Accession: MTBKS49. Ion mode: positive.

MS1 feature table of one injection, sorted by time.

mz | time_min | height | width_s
149.935 | 2.88 | 4.9e1 | 4
281.002 | 2.90 | 5.0e1 | 3
563.904 | 2.90 | 4.3e1 | 2
434.013 | 2.91 | 1.9e2 | 3
285.986 | 2.91 | 1.8e2 | 4
435.020 | 2.91 | 1.3e2 | 2
284.993 | 2.91 | 1.1e2 | 3
244.976 | 2.91 | 1.0e2 | 3
430.017 | 2.91 | 1.0e2 | 3
159.971 | 2.91 | 7.6e1 | 4
560.923 | 2.91 | 6.5e1 | 2
247.980 | 2.91 | 6.0e1 | 3
280.995 | 2.91 | 5.9e1 | 4
201.966 | 2.91 | 5.4e1 | 4
558.907 | 2.91 | 4.0e1 | 2
157.976 | 2.92 | 1.8e2 | 4
350.986 | 2.92 | 1.4e2 | 3
213.037 | 2.92 | 1.1e2 | 4
130.065 | 2.92 | 6.7e1 | 3
322.026 | 2.92 | 6.3e1 | 3
352.982 | 2.92 | 6.2e1 | 3
182.962 | 2.92 | 6.0e1 | 6
566.902 | 2.92 | 4.6e1 | 3
183.953 | 2.92 | 4.1e1 | 3
381.067 | 2.92 | 3.8e1 | 3
242.993 | 2.93 | 5.5e1 | 4
138.980 | 2.95 | 1.1e2 | 60
114.960 | 2.97 | 6.4e1 | 20
471.200 | 2.97 | 5.9e1 | 4
184.985 | 2.98 | 1.7e2 | 27
117.961 | 2.98 | 1.7e2 | 92
128.952 | 2.98 | 6.2e1 | 30
178.039 | 2.99 | 4.6e1 | 9
116.955 | 2.99 | 4.3e1 | 3
449.112 | 2.99 | 4.1e1 | 3
308.088 | 2.99 | 3.7e1 | 5
160.080 | 3.01 | 1.0e2 | 4
140.952 | 3.02 | 7.7e1 | 47
145.050 | 3.03 | 3.7e1 | 6
400.017 | 3.04 | 8.0e1 | 4
315.928 | 3.04 | 4.8e1 | 2
114.038 | 3.04 | 4.5e1 | 4
229.153 | 3.04 | 4.4e1 | 6
449.986 | 3.04 | 4.3e1 | 5
395.016 | 3.04 | 1.8e2 | 4
398.024 | 3.04 | 1.6e2 | 4
475.984 | 3.04 | 1.6e2 | 4
392.147 | 3.04 | 1.2e2 | 3
474.975 | 3.04 | 7.8e1 | 3
132.048 | 3.04 | 7.1e1 | 4
186.958 | 3.04 | 6.4e1 | 2
316.947 | 3.04 | 5.3e1 | 5
451.978 | 3.04 | 5.1e1 | 3
536.133 | 3.04 | 5.0e1 | 3
103.058 | 3.04 | 4.5e1 | 5
714.934 | 3.04 | 4.2e1 | 3
690.013 | 3.04 | 3.7e1 | 4
516.988 | 3.05 | 6.3e1 | 4
470.980 | 3.05 | 4.6e1 | 5
330.217 | 3.06 | 6.9e1 | 3
804.125 | 3.07 | 1.4e2 | 3
818.123 | 3.07 | 4.8e1 | 3
381.069 | 3.08 | 1.8e2 | 2
493.978 | 3.08 | 8.0e1 | 8
334.038 | 3.08 | 6.8e1 | 3
147.938 | 3.08 | 6.5e1 | 7
420.075 | 3.08 | 4.7e1 | 3
174.987 | 3.08 | 4.5e1 | 4
192.032 | 3.08 | 3.6e1 | 2
145.954 | 3.10 | 1.2e2 | 14
121.065 | 3.10 | 6.7e1 | 3
362.135 | 3.10 | 4.1e1 | 4
384.023 | 3.12 | 8.0e1 | 3
251.982 | 3.12 | 4.7e1 | 5
382.024 | 3.12 | 4.4e1 | 4
425.049 | 3.13 | 1.1e2 | 3
206.101 | 3.13 | 1.0e2 | 4
139.988 | 3.13 | 9.0e1 | 13
389.002 | 3.13 | 8.2e1 | 4
339.987 | 3.13 | 7.7e1 | 4
154.027 | 3.13 | 6.2e1 | 4
390.999 | 3.13 | 4.5e1 | 3
386.016 | 3.13 | 4.1e1 | 5
146.063 | 3.14 | 8.1e1 | 15
192.065 | 3.14 | 7.5e1 | 4
155.032 | 3.14 | 4.3e1 | 3
209.091 | 3.15 | 8.7e1 | 3
221.092 | 3.15 | 4.9e1 | 4
159.093 | 3.15 | 3.8e1 | 2
237.087 | 3.15 | 3.7e1 | 4
384.836 | 3.15 | 3.7e1 | 7
307.169 | 3.18 | 1.5e2 | 3
141.959 | 3.19 | 1.1e2 | 8
773.215 | 3.19 | 9.2e1 | 3
101.009 | 3.19 | 5.4e1 | 45
142.991 | 3.19 | 5.2e1 | 6
177.055 | 3.19 | 4.6e1 | 14
445.058 | 3.20 | 1.1e2 | 4
278.030 | 3.21 | 1.2e2 | 3
131.049 | 3.21 | 8.7e1 | 2
333.146 | 3.21 | 5.9e1 | 3
280.026 | 3.21 | 5.1e1 | 3
178.990 | 3.21 | 4.4e1 | 9
140.993 | 3.22 | 1.1e2 | 11
100.012 | 3.23 | 6.9e1 | 68
182.964 | 3.23 | 6.1e1 | 9
125.966 | 3.23 | 6.0e1 | 31
133.975 | 3.24 | 5.4e1 | 28
111.019 | 3.25 | 6.4e1 | 5
101.507 | 3.25 | 5.9e1 | 45
158.962 | 3.26 | 1.6e2 | 85
137.965 | 3.26 | 5.9e1 | 13
627.159 | 3.26 | 8.4e1 | 3
310.026 | 3.28 | 1.9e2 | 7
218.122 | 3.28 | 1.5e2 | 7
589.043 | 3.28 | 9.2e1 | 5
1170.046 | 3.28 | 6.7e1 | 3
796.585 | 3.28 | 6.3e1 | 2
795.092 | 3.28 | 4.8e1 | 3
474.079 | 3.28 | 4.8e1 | 5
312.024 | 3.28 | 4.7e1 | 3
463.082 | 3.28 | 4.6e1 | 7
590.039 | 3.28 | 3.9e1 | 4
379.987 | 3.29 | 1.4e2 | 6
1594.189 | 3.29 | 1.0e2 | 3
1592.194 | 3.29 | 9.4e1 | 3
1540.268 | 3.29 | 9.0e1 | 3
376.991 | 3.29 | 8.9e1 | 5
960.194 | 3.29 | 8.9e1 | 4
436.146 | 3.29 | 8.7e1 | 5
1169.056 | 3.29 | 6.6e1 | 3
560.126 | 3.29 | 6.3e1 | 3
1033.153 | 3.29 | 6.1e1 | 4
375.985 | 3.29 | 6.0e1 | 5
748.171 | 3.29 | 5.9e1 | 4
1167.052 | 3.29 | 5.8e1 | 4
613.080 | 3.29 | 4.7e1 | 4
1115.099 | 3.29 | 4.3e1 | 4
1039.163 | 3.29 | 4.0e1 | 3
559.132 | 3.30 | 1.7e2 | 4
576.215 | 3.30 | 1.5e2 | 3
136.112 | 3.30 | 1.5e2 | 3
255.110 | 3.30 | 1.3e2 | 4
186.120 | 3.30 | 1.2e2 | 3
827.321 | 3.30 | 1.2e2 | 3
723.185 | 3.30 | 1.1e2 | 4
695.237 | 3.30 | 1.1e2 | 3
561.126 | 3.30 | 1.1e2 | 4
1035.155 | 3.30 | 1.0e2 | 4
1456.310 | 3.30 | 9.7e1 | 2
1480.350 | 3.30 | 8.9e1 | 3
1458.312 | 3.30 | 8.8e1 | 2
533.167 | 3.30 | 8.3e1 | 3
991.237 | 3.30 | 8.0e1 | 3
414.652 | 3.30 | 7.6e1 | 2
722.191 | 3.30 | 7.4e1 | 3
170.101 | 3.30 | 6.7e1 | 4
805.135 | 3.30 | 5.8e1 | 5
1460.300 | 3.30 | 5.5e1 | 3
1173.031 | 3.30 | 4.8e1 | 4
774.139 | 3.30 | 4.6e1 | 2
1031.154 | 3.30 | 4.5e1 | 3
154.123 | 3.30 | 4.3e1 | 3
883.233 | 3.30 | 4.3e1 | 2
452.116 | 3.31 | 1.0e2 | 4
1493.214 | 3.31 | 9.4e1 | 3
190.050 | 3.31 | 9.3e1 | 4
202.545 | 3.31 | 7.0e1 | 2
202.471 | 3.31 | 6.1e1 | 3
373.986 | 3.31 | 6.1e1 | 4
1413.243 | 3.31 | 5.4e1 | 3
724.178 | 3.31 | 4.8e1 | 4
962.196 | 3.31 | 3.8e1 | 3
999.105 | 3.32 | 1.7e2 | 5
543.220 | 3.32 | 1.4e2 | 3
918.144 | 3.32 | 1.1e2 | 4
1048.157 | 3.32 | 9.2e1 | 4
1491.219 | 3.32 | 9.1e1 | 3
942.187 | 3.32 | 6.6e1 | 3
894.213 | 3.32 | 4.1e1 | 3
498.169 | 3.32 | 1.5e2 | 3
712.095 | 3.32 | 1.2e2 | 5
1002.103 | 3.32 | 1.1e2 | 4
514.084 | 3.32 | 1.0e2 | 4
676.132 | 3.32 | 6.9e1 | 3
756.099 | 3.32 | 6.6e1 | 2
239.051 | 3.32 | 6.0e1 | 3
306.020 | 3.32 | 6.0e1 | 6
367.097 | 3.32 | 5.7e1 | 3
189.048 | 3.32 | 4.9e1 | 4
758.090 | 3.32 | 4.1e1 | 3
259.124 | 3.33 | 1.6e2 | 3
469.044 | 3.33 | 7.2e1 | 3
368.103 | 3.33 | 5.6e1 | 3
352.084 | 3.33 | 5.2e1 | 4
502.987 | 3.34 | 8.4e1 | 4
422.026 | 3.34 | 7.1e1 | 5
401.104 | 3.34 | 5.5e1 | 3
468.075 | 3.34 | 5.0e1 | 4
505.998 | 3.35 | 1.2e2 | 5
